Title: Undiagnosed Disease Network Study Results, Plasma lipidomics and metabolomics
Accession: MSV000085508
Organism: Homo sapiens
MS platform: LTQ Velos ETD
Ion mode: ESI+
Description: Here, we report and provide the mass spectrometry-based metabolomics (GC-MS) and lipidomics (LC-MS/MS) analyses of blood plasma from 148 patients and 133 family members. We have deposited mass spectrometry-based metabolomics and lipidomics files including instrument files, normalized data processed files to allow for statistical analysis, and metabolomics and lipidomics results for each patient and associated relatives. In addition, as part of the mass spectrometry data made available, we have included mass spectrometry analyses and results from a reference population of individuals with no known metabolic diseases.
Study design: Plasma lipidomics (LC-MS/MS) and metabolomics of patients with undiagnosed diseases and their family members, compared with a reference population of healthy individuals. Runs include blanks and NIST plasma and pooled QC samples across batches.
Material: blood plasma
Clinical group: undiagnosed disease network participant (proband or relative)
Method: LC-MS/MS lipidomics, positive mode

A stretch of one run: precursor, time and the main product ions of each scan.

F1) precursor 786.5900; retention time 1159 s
strong (>30%): 184.053
medium (5-30%): 185.061
weak (<5%): 186.044

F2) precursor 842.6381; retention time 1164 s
strong (>30%): 783.614
medium (5-30%): 659.623 784.742

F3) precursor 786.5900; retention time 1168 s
strong (>30%): 184.032
medium (5-30%): 185.043
weak (<5%): 186.129

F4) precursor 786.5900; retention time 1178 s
strong (>30%): 184.082
medium (5-30%): 185.046
weak (<5%): 186.050

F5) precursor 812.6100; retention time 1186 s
strong (>30%): 184.069
medium (5-30%): 185.028
weak (<5%): 186.044

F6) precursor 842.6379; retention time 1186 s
strong (>30%): 783.629 784.701
medium (5-30%): 184.033 550.471 782.630
weak (<5%): 552.410 659.630 701.767

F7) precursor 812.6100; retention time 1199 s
strong (>30%): 184.094
medium (5-30%): 185.043 752.674
weak (<5%): 186.050 753.566 769.524

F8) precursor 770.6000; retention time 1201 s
strong (>30%): 184.029
medium (5-30%): 184.995
weak (<5%): 186.008

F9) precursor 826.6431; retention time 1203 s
strong (>30%): 184.041 767.532 768.585
medium (5-30%): 462.433 506.586 765.807 795.045 797.494 808.730
weak (<5%): 186.018 464.435 501.345 507.440 552.584 553.414 589.764 603.628 621.494 643.751 654.434 749.864 764.645 770.580 781.572 791.698 795.825 806.619 809.599

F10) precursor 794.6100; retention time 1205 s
strong (>30%): 184.103 735.533
medium (5-30%): 611.558

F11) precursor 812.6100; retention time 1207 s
strong (>30%): 184.052
medium (5-30%): 185.036 752.566
weak (<5%): 186.059 753.622

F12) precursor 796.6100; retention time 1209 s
strong (>30%): 184.105
medium (5-30%): 185.061 736.592
weak (<5%): 186.030 737.589

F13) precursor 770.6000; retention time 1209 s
strong (>30%): 184.072
medium (5-30%): 185.084 186.122

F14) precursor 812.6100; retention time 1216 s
strong (>30%): 184.101
medium (5-30%): 185.073
weak (<5%): 186.059

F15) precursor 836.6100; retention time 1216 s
strong (>30%): 184.074
medium (5-30%): 185.055
weak (<5%): 186.049 777.593

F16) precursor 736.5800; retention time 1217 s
strong (>30%): 184.074
medium (5-30%): 185.077 186.078
weak (<5%): 125.000

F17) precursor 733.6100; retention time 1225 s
strong (>30%): 184.073
medium (5-30%): 185.077 186.078
weak (<5%): 125.000

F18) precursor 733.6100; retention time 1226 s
strong (>30%): 184.075
medium (5-30%): 185.072 186.187 715.704

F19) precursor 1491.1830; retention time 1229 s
strong (>30%): 731.618 732.642 760.628 761.635 943.685 944.716
medium (5-30%): 774.717 775.660
weak (<5%): 745.797 1433.086

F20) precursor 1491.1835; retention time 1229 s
strong (>30%): 731.603 760.591 943.654
medium (5-30%): 774.628
weak (<5%): 745.719 914.713

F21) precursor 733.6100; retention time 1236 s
strong (>30%): 184.074
medium (5-30%): 185.077 186.078

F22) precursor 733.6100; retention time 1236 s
strong (>30%): 184.107
medium (5-30%): 185.049 186.071 715.789

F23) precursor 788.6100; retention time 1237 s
strong (>30%): 184.049
medium (5-30%): 185.042
weak (<5%): 186.054

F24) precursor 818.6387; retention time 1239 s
strong (>30%): 184.028 760.684
medium (5-30%): 504.406 506.538 552.518 676.315 677.315 759.675
weak (<5%): 505.494 507.514 526.398 666.877 694.664 788.884 789.568 801.779

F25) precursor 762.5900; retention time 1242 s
strong (>30%): 184.085
medium (5-30%): 185.019 186.057

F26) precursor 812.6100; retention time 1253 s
strong (>30%): 184.057
medium (5-30%): 185.056
weak (<5%): 186.058

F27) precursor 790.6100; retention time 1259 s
strong (>30%): 184.074 185.077 186.078
medium (5-30%): 187.081
weak (<5%): 125.000

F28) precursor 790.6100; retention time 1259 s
strong (>30%): 184.098 185.088 186.102
medium (5-30%): 187.086

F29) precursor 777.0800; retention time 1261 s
strong (>30%): 184.024
medium (5-30%): 185.030 186.100 418.434 635.635 652.678 758.674
weak (<5%): 390.330 759.621

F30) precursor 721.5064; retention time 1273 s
strong (>30%): 184.078
medium (5-30%): 185.159 186.142
weak (<5%): 480.429 579.249 597.720

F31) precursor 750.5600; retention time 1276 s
strong (>30%): 184.068 390.275 625.572 626.574
medium (5-30%): 185.092 364.331 392.285 707.607 732.693
weak (<5%): 186.077 361.408 603.613 609.549 627.471 663.531

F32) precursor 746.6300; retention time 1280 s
strong (>30%): 184.037 605.585
medium (5-30%): 185.031 603.575 604.618 728.698
weak (<5%): 727.668 746.630

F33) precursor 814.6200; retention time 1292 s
strong (>30%): 184.053
medium (5-30%): 185.071
weak (<5%): 186.115

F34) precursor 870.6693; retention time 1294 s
strong (>30%): 812.682
medium (5-30%): 811.620
weak (<5%): 184.049 490.388 810.631 853.716

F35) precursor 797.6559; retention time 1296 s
strong (>30%): 184.087
medium (5-30%): 185.075 737.595 779.725
weak (<5%): 186.047 738.608 797.651

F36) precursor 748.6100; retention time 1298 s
strong (>30%): 184.058
medium (5-30%): 185.079 186.077

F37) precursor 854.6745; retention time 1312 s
strong (>30%): 795.630 796.709 837.715
medium (5-30%): 184.073 490.439 492.564 506.468 507.585 528.599 554.455 655.767 671.725 712.321 713.358 714.272 769.571 791.616 792.587 793.726 794.680 811.720 818.720 819.700 822.849 824.261 824.879 834.844 836.748

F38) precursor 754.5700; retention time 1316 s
strong (>30%): 392.338 393.330 394.315 736.657
medium (5-30%): 361.290 362.304 363.277 735.700
weak (<5%): 613.713

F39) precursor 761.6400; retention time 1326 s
strong (>30%): 184.094
medium (5-30%): 185.060 186.097 743.685
weak (<5%): 742.762

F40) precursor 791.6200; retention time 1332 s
strong (>30%): 184.086
medium (5-30%): 185.051 186.049
weak (<5%): 762.120

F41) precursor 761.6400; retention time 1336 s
strong (>30%): 184.024
medium (5-30%): 185.029 186.043 743.737

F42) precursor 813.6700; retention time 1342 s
strong (>30%): 184.032
medium (5-30%): 185.058 186.028 794.751 795.745

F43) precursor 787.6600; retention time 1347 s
strong (>30%): 184.099
medium (5-30%): 185.048 768.738 769.767
weak (<5%): 186.059 787.658

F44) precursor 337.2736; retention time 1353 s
strong (>30%): 245.223 263.246 319.316
medium (5-30%): 81.105 95.094 105.126 107.147 109.106 121.108 133.066 135.160 137.153 147.114 149.146 161.127 163.140 175.172 177.176 179.233 189.154
weak (<5%): 111.135 125.101 167.205 193.238 207.190 249.312 277.248 307.367

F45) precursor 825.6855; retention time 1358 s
strong (>30%): 184.062
medium (5-30%): 765.639 766.627 807.737
weak (<5%): 185.033 795.581 796.388

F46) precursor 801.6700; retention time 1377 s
strong (>30%): 184.046
medium (5-30%): 185.039 186.059 782.726 783.726

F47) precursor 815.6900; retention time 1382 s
strong (>30%): 184.062
medium (5-30%): 185.050 186.031 691.646 797.734
weak (<5%): 796.603

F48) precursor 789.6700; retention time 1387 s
strong (>30%): 184.035
medium (5-30%): 185.059 186.073 664.640 665.664 770.737 771.720 789.663
weak (<5%): 643.668

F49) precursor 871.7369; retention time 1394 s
strong (>30%): 688.540 812.606 813.608 871.736
medium (5-30%): 633.544 686.674 689.364 729.052 741.637 780.612 810.680 811.918 843.030 853.825
weak (<5%): 311.293 559.186 598.503 617.770 683.531 687.431 690.628 709.654 772.629 792.468 836.723 841.509 853.025 854.788

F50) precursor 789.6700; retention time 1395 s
strong (>30%): 184.095
medium (5-30%): 185.043 770.737 771.738
weak (<5%): 186.056

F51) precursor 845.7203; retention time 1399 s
strong (>30%): 530.994 630.707 816.017 816.842 827.834 836.448 837.221
medium (5-30%): 184.026 386.330 530.306 543.510 605.492 607.343 631.807 635.455 662.606 683.842 753.746 786.087 787.269 796.354 798.678 810.662 828.789
weak (<5%): 571.542 637.138 732.123 807.248
